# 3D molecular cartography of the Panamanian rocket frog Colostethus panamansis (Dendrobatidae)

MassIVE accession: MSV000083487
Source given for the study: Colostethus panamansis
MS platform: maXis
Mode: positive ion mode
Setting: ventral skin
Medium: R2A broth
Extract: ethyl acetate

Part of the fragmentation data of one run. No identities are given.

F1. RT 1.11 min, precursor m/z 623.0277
289.9385:100 331.9504:108 351.9573:99 393.9689:209 413.9744:127 415.9744:152 455.9837:135 457.9795:85 475.9929:179 477.9876:363 540.0051:987 541.0100:131 558.0173:302 623.0326:999

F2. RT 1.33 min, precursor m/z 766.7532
122.9235:791 124.9264:237 174.9376:168 190.9101:369 206.8868:471 207.0540:197 223.0224:307 235.0535:168 242.9239:435 258.8980:999 274.8721:762 276.8671:192 394.8776:221 462.8591:164

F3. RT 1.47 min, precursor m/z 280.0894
104.1056:179 129.1024:41 130.0812:55 131.0900:55 175.1166:52 181.1001:32 195.1186:34 207.0833:37 214.1305:42 221.0182:999 222.0222:98 227.8842:35 240.1361:35 263.9054:230

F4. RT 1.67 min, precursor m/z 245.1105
110.0677:81 114.0637:104 116.0691:99 127.0547:81 141.0653:185 148.0649:101 181.1062:80 185.0977:115 194.1295:121 199.1040:113 200.1138:138 226.1258:117 229.1407:95 245.1133:999

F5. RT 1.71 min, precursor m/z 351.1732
128.0705:179 130.0854:67 164.1088:69 180.1036:68 189.1233:54 210.1062:48 220.0955:44 221.1287:91 225.1232:188 267.1341:999 268.1395:136 279.1459:40 297.1443:91 333.1714:54

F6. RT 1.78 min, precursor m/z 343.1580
127.0862:999 128.0897:60 129.1021:95 152.0535:47 155.0800:425 189.0876:522 190.0946:51 209.0916:47 211.1061:72 226.1117:52 232.1035:45 240.1296:45 282.1167:50 286.1442:138

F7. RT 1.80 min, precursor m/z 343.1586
98.0630:96 127.0865:999 129.1016:113 139.0516:78 140.1059:74 155.0797:578 189.0869:809 190.0887:180 197.0965:78 201.0895:122 211.0667:113 211.1133:76 234.1065:76 286.1409:272

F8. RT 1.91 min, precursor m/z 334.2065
118.0866:380 119.0873:113 129.1031:114 130.0468:91 134.0434:95 141.0665:171 147.1132:98 149.0620:134 158.0802:442 175.1189:143 200.1055:161 217.1293:999 218.1330:130 251.1038:94

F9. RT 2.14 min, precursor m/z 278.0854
96.0438:145 97.0304:164 102.0916:292 130.0511:160 130.0858:425 161.0693:193 166.0479:198 198.1126:199 200.0553:193 216.1236:999 232.1246:173 244.1181:363 260.1102:146 262.1333:377

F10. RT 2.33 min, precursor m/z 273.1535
115.0889:161 116.0367:321 129.1013:183 141.1011:999 142.1008:196 155.1201:145 167.1183:414 175.0672:178 175.1214:372 215.1540:156 224.1349:231 234.1274:337 252.1342:177 257.1649:228

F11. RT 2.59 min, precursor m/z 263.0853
102.0542:289 112.0425:132 114.0941:79 130.0506:495 132.9068:89 144.0527:109 148.0560:155 161.0692:270 173.0191:78 182.0518:106 198.1086:150 216.1226:999 217.1264:137 244.1187:409

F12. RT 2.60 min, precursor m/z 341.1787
130.0494:301 147.0763:627 148.0804:130 153.0644:96 158.0941:116 175.1207:144 177.0647:110 195.0769:107 227.1048:105 244.1283:999 245.1288:113 266.1187:85 283.1460:87 341.1808:288

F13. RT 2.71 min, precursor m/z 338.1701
97.8923:62 110.0838:69 141.1006:66 147.0767:100 156.0652:70 171.0764:113 216.1247:185 220.0796:95 244.1283:999 253.1183:494 259.0934:62 283.1289:69 301.1506:65 309.1417:68

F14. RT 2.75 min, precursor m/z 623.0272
289.9435:55 331.9543:120 351.9586:87 393.9693:249 413.9763:147 415.9717:153 455.9864:217 457.9879:66 475.9923:245 477.9892:356 540.0065:999 541.0095:133 558.0176:354 623.0316:992

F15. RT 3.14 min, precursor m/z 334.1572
112.0557:62 114.0900:259 115.0935:108 118.0869:56 129.1015:110 148.0639:196 159.1132:999 170.0560:55 170.0809:59 207.0819:60 215.1386:126 217.0827:119 272.1791:60 283.0957:54

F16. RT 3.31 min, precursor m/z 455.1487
95.0231:145 112.0501:999 113.0682:63 132.1017:89 141.1057:70 150.0607:64 164.9897:67 181.1315:86 209.1291:245 215.0673:58 226.1547:573 227.1598:148 241.0826:93 324.0570:103

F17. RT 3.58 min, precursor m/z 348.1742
101.0699:143 112.0883:76 128.1052:178 130.0507:119 148.0604:223 152.0587:434 169.0598:109 173.1286:999 174.1319:144 177.0907:79 201.1285:73 247.1292:118 248.1241:67 253.0897:80

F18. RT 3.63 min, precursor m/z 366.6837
130.0498:999 136.0751:508 141.0996:135 152.0560:176 165.0526:512 172.0605:188 182.0813:513 183.0894:205 184.0682:169 189.0861:180 270.1143:128 285.1597:170 298.1098:251 333.2005:148

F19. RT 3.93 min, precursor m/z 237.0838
110.0610:43 128.0468:141 132.0716:52 136.0737:44 146.0596:999 147.0633:63 148.0408:123 157.9700:42 165.0061:69 167.0704:43 172.1272:39 176.0847:53 192.9975:79 195.1188:41

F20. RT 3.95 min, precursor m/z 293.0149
100.0763:97 125.0567:85 128.9819:142 129.1052:96 130.0437:108 148.9990:85 152.0271:101 156.9783:353 159.0352:88 174.9909:481 193.0023:999 194.0046:138 210.0503:89 211.0118:404

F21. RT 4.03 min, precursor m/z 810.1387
189.1240:395 190.1291:28 204.0838:21 414.1954:21 621.9186:26 622.0276:999 623.0313:108 624.0220:33

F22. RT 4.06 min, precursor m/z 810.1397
189.1224:292 190.1243:28 540.0176:24 622.0278:999 623.0333:114 624.0342:20

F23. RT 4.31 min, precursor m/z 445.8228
101.1127:103 152.0543:221 177.0947:85 246.1787:82 248.1448:83 249.8686:327 250.8832:139 267.8822:413 268.8872:300 270.8820:130 270.9308:131 285.8923:999 347.8516:109 348.8578:102

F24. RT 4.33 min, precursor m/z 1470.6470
98.9868:62 161.9169:33 196.9618:716 294.9390:999 392.9156:678 394.9088:34 409.9460:48 490.8948:805 492.9017:60 588.8672:424 686.8436:261 784.8206:198 882.7921:76 1078.7777:37

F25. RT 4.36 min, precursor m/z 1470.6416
196.9591:720 261.1418:34 294.9389:792 297.1220:33 392.9143:999 394.9170:38 490.8929:890 588.8645:390 686.8489:334 784.8197:264 882.7884:96 980.7743:48 1078.7443:56 1176.7236:49

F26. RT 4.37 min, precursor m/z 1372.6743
98.9868:45 196.9603:662 294.9361:724 392.8623:50 392.9132:999 394.9177:50 487.3025:33 490.8917:663 492.8967:35 588.8670:453 634.2103:33 635.5513:33 686.8448:277 784.8233:108

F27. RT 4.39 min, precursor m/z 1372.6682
98.9864:46 196.9618:764 294.9377:999 296.9491:57 392.9141:953 394.9240:36 490.8904:703 492.8962:32 588.8716:630 590.8687:79 686.8462:212 784.8243:41 882.7862:49 980.7929:88

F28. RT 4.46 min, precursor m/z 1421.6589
149.0718:50 196.9598:999 294.9359:753 392.9150:935 490.8923:493 588.8717:510 641.7715:61 686.8448:258 688.8549:60 784.8210:240 882.7974:122 980.7720:78 1078.7590:98 1176.6779:54

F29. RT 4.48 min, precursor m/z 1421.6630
98.9848:137 196.9618:998 285.1714:65 294.9365:854 392.9151:999 490.8912:956 588.8690:419 641.7678:67 686.8502:464 731.5667:67 784.8137:194 882.8038:246 980.7674:313 1078.7510:153

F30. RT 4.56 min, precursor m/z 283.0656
109.1060:61 113.0612:77 139.0854:306 157.0981:164 162.0267:80 166.0467:89 167.0757:73 172.0459:57 185.0919:999 185.1360:80 186.0945:118 205.9286:67 265.8841:70 266.0375:76

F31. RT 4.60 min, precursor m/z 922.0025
218.9449:31 234.9104:40 332.8831:129 350.8934:246 373.9089:27 375.6762:42 430.8617:323 432.7243:42 433.2352:35 433.7151:35 433.9651:53 448.8701:27 528.8239:40 922.0110:999

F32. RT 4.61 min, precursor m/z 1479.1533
98.9869:80 196.9608:999 294.9382:517 381.0490:170 392.9145:625 414.8937:105 479.0217:86 490.8867:249 507.9432:101 588.8777:134 686.8532:111 784.8224:169 801.8472:111 882.7728:102

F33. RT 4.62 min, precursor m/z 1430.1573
185.0937:91 196.9610:999 294.9362:579 392.9082:152 409.9380:178 414.8965:197 490.8903:363 507.9137:204 588.8553:160 686.8436:109 703.8874:90 784.8486:82 899.8243:83 1095.7661:107

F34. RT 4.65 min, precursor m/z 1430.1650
196.9611:999 218.9423:124 294.9375:403 392.9156:331 490.8940:256 507.9160:142 528.8376:97 588.8698:227 605.8956:220 610.8432:99 686.8618:180 703.8884:116 784.8318:171 882.8102:146

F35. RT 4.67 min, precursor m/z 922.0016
132.0699:44 136.9395:48 196.9518:57 234.9281:45 332.6801:47 332.8880:147 350.8950:174 368.8998:62 416.8563:74 430.8602:495 528.8342:85 530.2486:43 790.0114:43 922.0100:999

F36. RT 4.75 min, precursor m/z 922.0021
234.9243:40 332.8907:67 338.9062:54 350.8975:260 384.1963:40 430.2954:40 430.8684:258 445.8319:135 448.8794:49 485.7165:42 527.0203:40 528.8405:96 529.2443:41 922.0088:999

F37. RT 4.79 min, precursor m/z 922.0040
196.9574:49 270.9333:42 337.1241:45 343.1407:43 350.8953:200 368.9044:46 376.2213:54 430.8657:218 431.9445:41 445.8210:49 514.8578:47 528.8495:72 551.2653:47 922.0084:999

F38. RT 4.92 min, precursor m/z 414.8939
99.0839:62 120.9647:999 141.1041:88 149.0646:124 171.0780:133 189.0966:81 218.9426:282 244.1275:340 256.9396:84 268.1298:137 301.1566:98 318.8886:60 336.9073:82 339.1365:56

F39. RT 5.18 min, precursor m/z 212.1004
96.8685:57 103.0549:121 109.0766:53 114.0936:52 123.0521:65 125.0698:999 126.0729:62 153.0688:62 154.0661:104 156.0950:49 164.0846:50 194.0828:62 195.0784:191 208.9574:69

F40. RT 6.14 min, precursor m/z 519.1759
132.0482:69 189.0845:67 190.1008:56 208.0593:220 226.0588:69 244.0789:287 298.0908:524 299.0953:129 305.0951:89 346.1077:64 418.1356:99 447.1524:265 501.1716:70 519.1786:999

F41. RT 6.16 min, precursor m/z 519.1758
113.0190:144 138.0539:82 189.0850:191 208.0606:382 226.0695:158 244.0777:278 298.0875:999 299.0997:107 305.0960:71 346.1129:95 358.0033:74 429.1512:174 447.1589:265 448.1540:112

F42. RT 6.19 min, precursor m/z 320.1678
98.0605:133 102.0550:93 129.1057:79 155.0798:265 174.0877:72 188.1101:130 216.1003:180 233.1297:478 234.1365:111 243.9435:71 261.1237:999 262.1242:177 303.1369:149 320.1702:219

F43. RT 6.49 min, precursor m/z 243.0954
96.0549:38 110.0606:42 132.0655:130 141.0626:266 158.0959:52 169.0990:97 180.0698:57 185.0831:39 186.1194:49 190.9463:42 192.0227:38 197.0922:999 198.0971:76 225.0907:225

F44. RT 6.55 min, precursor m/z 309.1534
102.0535:45 116.0163:43 125.0682:39 127.0877:104 152.1076:39 155.0822:999 156.0856:191 167.0883:63 175.1149:49 182.0763:56 185.0332:44 250.1283:43 267.0971:39 274.9625:46

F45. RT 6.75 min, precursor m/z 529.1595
104.0508:174 133.0306:262 150.0585:549 151.0579:64 154.0487:68 171.0753:575 217.0823:157 218.0873:70 219.0802:574 265.0862:999 266.1038:112 267.0862:111 268.0880:53 281.9746:59

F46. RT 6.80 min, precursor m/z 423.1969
148.0641:122 155.0817:126 164.1049:199 165.1151:113 171.0754:132 196.1334:141 212.1251:445 216.0892:92 226.0667:92 230.1394:459 278.1655:90 339.1537:999 340.1569:168 387.1716:340

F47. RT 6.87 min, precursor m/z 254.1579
99.0901:43 125.0673:82 155.0847:120 156.0764:48 165.0711:50 167.1162:298 168.1252:82 168.9222:41 192.0629:38 194.1229:96 195.1118:999 196.1154:95 209.1319:44 221.1080:40

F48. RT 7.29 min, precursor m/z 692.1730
120.0787:154 121.0865:42 166.0856:999 167.0903:148 257.1601:25 262.8998:27 319.2168:26 355.0896:25 383.0652:26 425.1694:25 426.9838:24 622.0291:199 623.0074:37 673.3036:38

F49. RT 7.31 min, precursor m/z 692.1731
120.0802:191 136.0647:42 148.0932:26 166.0863:999 167.0868:121 188.0684:32 207.1091:26 269.1133:25 271.1110:24 294.9495:32 331.1841:24 443.2155:26 572.2842:25 622.0353:273

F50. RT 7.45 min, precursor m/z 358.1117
103.0535:58 120.0797:999 121.0840:113 126.0710:24 131.0499:29 149.0575:31 166.0857:303 229.1503:28

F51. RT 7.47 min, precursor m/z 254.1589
96.0791:22 97.0774:31 104.1050:26 125.0729:144 167.1161:167 175.1246:24 185.1103:23 193.0969:27 194.1296:46 195.1119:999 196.1131:89 197.1112:26 213.1171:29 237.1280:29

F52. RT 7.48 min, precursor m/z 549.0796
103.0036:67 129.1028:78 137.0643:77 165.0869:69 166.0887:248 188.0673:999 189.0683:151 229.1528:115 240.1353:63 248.9953:79 326.1606:71 482.2346:70 494.0009:83 513.2120:77

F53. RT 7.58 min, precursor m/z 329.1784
120.0798:999 120.1313:65 127.0867:250 139.0770:65 155.0810:268 162.0507:82 166.0843:381 166.1105:64 185.1291:66 217.1004:67 230.9541:72 244.1037:72 266.9355:71 272.1570:125

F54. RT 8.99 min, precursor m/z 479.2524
115.0865:189 181.0976:475 183.1491:140 198.1235:162 209.0916:599 217.1177:895 226.1183:780 296.1616:206 314.1705:999 315.1734:143 323.1702:271 406.2116:151 434.2020:205 436.2530:277

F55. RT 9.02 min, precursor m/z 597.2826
120.0812:72 136.0754:98 173.0898:122 181.0967:127 183.1490:130 197.1279:85 209.0916:96 229.1533:999 230.1603:142 241.0794:170 317.1384:87 348.0688:89 369.1465:224 594.3044:82

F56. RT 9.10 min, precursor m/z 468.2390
130.0501:274 136.0755:145 147.0767:516 155.0812:179 178.0720:324 187.1060:207 190.0693:149 197.1309:162 208.0811:279 211.1436:620 227.1018:217 244.1302:999 254.0896:419 293.1190:133

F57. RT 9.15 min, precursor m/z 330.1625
106.0492:162 107.0520:72 129.0667:170 130.0504:77 138.0955:66 141.0648:139 152.1078:161 155.0772:84 183.1104:400 184.0639:67 197.1269:999 198.1374:104 211.1058:88 312.1561:64

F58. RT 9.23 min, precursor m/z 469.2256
102.0549:299 129.0663:148 132.1004:284 162.0228:246 164.0365:213 181.0972:999 183.1134:147 197.1277:757 209.0898:450 231.0437:225 235.0151:159 243.1329:358 245.1219:135 338.1378:207

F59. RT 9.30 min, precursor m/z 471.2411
102.0543:126 129.0640:210 130.0484:123 148.0591:999 162.0181:160 164.0360:170 177.0312:119 183.1137:156 197.1292:776 198.1324:153 241.0822:135 245.1109:218 247.1299:247 249.0979:119

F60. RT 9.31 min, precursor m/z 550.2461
120.0810:217 136.0755:999 137.0794:170 155.0815:164 188.0700:239 197.1266:411 213.0889:129 223.1059:330 229.1545:282 230.1139:142 239.1040:200 311.1258:134 312.1522:204 548.2606:127

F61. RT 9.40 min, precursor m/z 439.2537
110.0727:184 116.0679:208 120.0790:120 138.0899:123 179.0746:234 183.1119:242 196.0891:221 211.1132:147 215.1410:151 224.0857:155 229.1559:999 230.1546:213 245.1272:151 246.1280:150

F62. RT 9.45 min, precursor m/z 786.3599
213.0866:516 214.0920:64 229.1538:999 230.1550:109 247.1074:41 256.1317:42 284.1231:240 300.1900:61 372.1553:33 487.1839:227 488.1846:60 512.2708:149 558.2188:116 559.2225:57

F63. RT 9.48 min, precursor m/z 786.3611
213.0865:680 214.0895:153 229.1549:999 230.1531:174 247.1106:83 275.1018:81 284.1210:364 354.1618:76 455.1889:104 487.1847:282 512.2721:150 513.2713:105 530.2236:86 558.2312:140

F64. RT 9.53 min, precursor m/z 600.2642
102.0549:131 150.0574:213 172.0385:118 182.0780:235 197.1302:386 209.0907:178 215.1373:139 217.1314:144 229.1547:159 240.0957:114 310.1395:128 313.1197:999 338.1321:128 423.2266:121

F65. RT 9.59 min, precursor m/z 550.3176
116.0688:125 182.0781:166 183.1477:720 197.1256:123 211.1475:131 229.1551:932 230.1597:247 239.1354:125 277.0687:181 295.1580:208 322.1732:459 323.1753:105 326.2085:999 327.2184:131

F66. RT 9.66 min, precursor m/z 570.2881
98.0599:38 126.0555:84 136.0605:54 183.1136:97 217.1364:36 225.1211:43 263.1382:999 264.1435:161 265.1407:35 295.1627:77 301.1160:44 308.1576:42 360.1918:906 361.1921:196

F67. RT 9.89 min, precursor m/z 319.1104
98.0656:85 102.0547:79 114.0897:94 130.0491:999 144.0653:161 168.0670:217 178.0484:89 195.0738:84 196.0589:142 209.1478:90 214.0797:108 216.0696:76 227.0822:134 285.8879:76

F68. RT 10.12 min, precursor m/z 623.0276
289.9425:93 331.9525:137 351.9588:82 393.9691:230 413.9753:132 415.9727:165 455.9856:198 475.9933:220 477.9904:423 478.9851:64 540.0066:987 541.0078:115 558.0172:283 623.0313:999

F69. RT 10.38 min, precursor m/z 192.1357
95.0481:57 107.0444:94 109.0660:45 118.8506:47 119.0499:999 120.0525:132 123.0732:50 132.0798:52 134.0925:55 135.0401:198 142.9899:56 148.9545:43 152.9507:55 165.1088:68

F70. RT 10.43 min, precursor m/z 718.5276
141.0648:72 239.2340:80 265.2516:121 330.0699:101 339.2879:92 341.1372:72 390.0494:72 404.1320:89 417.0934:69 575.5051:165 576.5099:184 577.5172:999 578.5284:393 579.5234:203

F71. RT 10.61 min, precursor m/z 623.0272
331.9554:99 351.9610:91 353.9579:62 393.9695:264 413.9768:138 415.9702:95 455.9871:223 457.9844:66 475.9919:184 477.9888:336 540.0067:918 541.0085:124 558.0164:312 623.0325:999

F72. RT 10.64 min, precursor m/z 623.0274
289.9438:66 331.9538:119 351.9583:73 393.9733:250 413.9778:124 415.9686:114 455.9881:254 457.9815:59 475.9935:184 477.9900:368 540.0062:980 541.0070:131 558.0181:313 623.0326:999

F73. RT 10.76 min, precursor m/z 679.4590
98.1029:55 160.0924:48 286.1544:48 312.2107:52 313.2698:102 365.1352:54 367.1628:56 487.9305:57 535.9995:49 537.4853:775 538.4968:275 539.5069:52 591.2713:131 679.4600:999

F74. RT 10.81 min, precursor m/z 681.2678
159.0438:70 173.0891:69 225.1190:75 227.0534:75 313.2708:72 355.2386:70 439.3216:62 537.4844:361 538.4868:262 539.4926:113 591.2716:224 592.2820:136 679.4561:295 681.2702:999

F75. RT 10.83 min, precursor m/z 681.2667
190.9913:61 323.1901:46 338.2326:54 349.2019:54 355.2473:46 437.1992:57 537.4911:371 538.4950:181 546.2747:62 591.2784:197 635.2859:107 678.4632:60 679.4637:140 681.2729:999

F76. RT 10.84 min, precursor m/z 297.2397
95.0501:140 99.0833:175 115.0927:148 157.0592:162 225.0459:439 226.0424:177 227.0210:144 248.9925:198 265.0184:313 267.0005:539 281.0529:585 282.0479:268 283.0319:999 284.0285:338

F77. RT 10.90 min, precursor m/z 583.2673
200.0674:56 250.1149:56 278.1359:56 315.1263:63 321.2398:105 326.9363:60 335.2242:70 338.0211:77 353.2101:68 358.1342:56 387.2313:57 394.2143:70 488.2899:76 583.2726:999

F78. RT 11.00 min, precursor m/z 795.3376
287.1535:81 320.1853:76 367.0808:54 393.1068:65 437.1935:66 470.2725:55 496.2385:55 508.2683:56 555.1552:54 659.3389:58 706.3383:83 749.3460:58 793.3419:67 795.3398:999

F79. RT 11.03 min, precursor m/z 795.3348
164.9220:55 307.1230:53 309.0690:71 336.0210:56 383.2146:53 399.1789:53 402.2311:55 437.1992:78 514.2281:67 551.2139:72 705.3425:120 706.3568:84 750.3115:57 795.3420:999

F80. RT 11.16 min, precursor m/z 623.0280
289.9444:66 331.9569:135 351.9590:67 393.9713:272 413.9774:178 415.9717:134 455.9881:191 457.9824:66 475.9911:186 477.9895:405 540.0045:999 541.0086:123 558.0180:351 623.0316:980

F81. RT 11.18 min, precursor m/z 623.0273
289.9451:61 331.9527:125 351.9598:62 393.9702:204 413.9732:166 415.9734:99 455.9913:196 475.9916:214 477.9898:379 478.9862:60 540.0059:865 541.0064:117 558.0176:320 623.0333:999

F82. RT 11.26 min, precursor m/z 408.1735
120.0807:277 130.0500:245 171.0157:299 207.0361:137 223.0638:773 224.0641:125 225.0423:999 226.0430:252 227.0414:216 281.0515:107 285.0070:93 299.0659:372 300.0672:99 301.0534:112

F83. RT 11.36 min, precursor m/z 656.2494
181.1342:63 235.0895:70 277.1816:79 311.0707:132 368.1873:113 441.1266:62 495.2192:329 496.2312:98 523.2195:173 524.2222:99 541.2288:135 654.2342:66 654.3035:62 656.2560:999

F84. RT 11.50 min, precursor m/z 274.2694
103.0542:65 108.0786:80 116.0491:65 143.1611:64 144.0434:999 145.0451:106 156.0682:65 161.0950:71 181.1211:96 218.0641:75 227.1447:71 230.1406:93 255.1239:62 257.2718:62

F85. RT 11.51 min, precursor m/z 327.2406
122.0871:24 136.0673:22 137.0682:34 143.0454:22 215.1146:67 216.1189:49 250.1921:25 270.1737:31 271.1810:232 272.1846:64 284.1515:24 297.1927:40 308.1309:24 327.2435:999

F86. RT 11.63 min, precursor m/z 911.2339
132.0610:50 147.0989:79 253.1493:47 299.2586:148 300.2619:92 327.2861:216 328.2932:83 551.4989:109 552.5023:59 554.0095:999 555.0073:101 642.0573:63 909.4081:68 911.2415:164

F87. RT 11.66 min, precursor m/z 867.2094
103.0758:161 191.1238:70 209.0816:94 220.0418:142 239.2362:95 549.4888:94 550.4865:76 554.0081:999 555.0096:228 563.5062:243 564.4979:79 565.4893:232 566.4866:168 855.0715:91

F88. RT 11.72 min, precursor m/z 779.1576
103.0736:114 131.0282:88 167.1463:88 212.1027:144 225.0424:128 355.0663:151 358.0784:113 397.3080:86 554.0035:999 555.0132:167 654.3176:97 759.5649:125 777.3806:101 777.5315:274

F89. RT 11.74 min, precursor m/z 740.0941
135.1220:87 164.0102:413 185.0784:146 200.1013:91 242.1396:122 554.0118:162 577.5372:193 599.4917:242 600.4980:94 601.4879:115 603.5369:356 697.4726:82 737.5015:188 740.0917:999

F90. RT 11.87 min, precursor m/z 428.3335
95.0856:797 109.1025:874 110.0874:595 123.1174:901 135.1210:982 151.1487:808 161.0940:600 182.1189:562 192.0968:557 235.2010:835 296.0519:551 298.1635:999 320.3035:901 343.1405:595

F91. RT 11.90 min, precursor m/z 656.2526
133.0847:140 311.0709:111 368.1733:134 380.1382:65 396.1607:62 404.1680:68 405.1599:59 424.1562:60 479.2346:82 495.2241:265 523.2261:107 541.2297:142 612.2769:80 656.2607:999
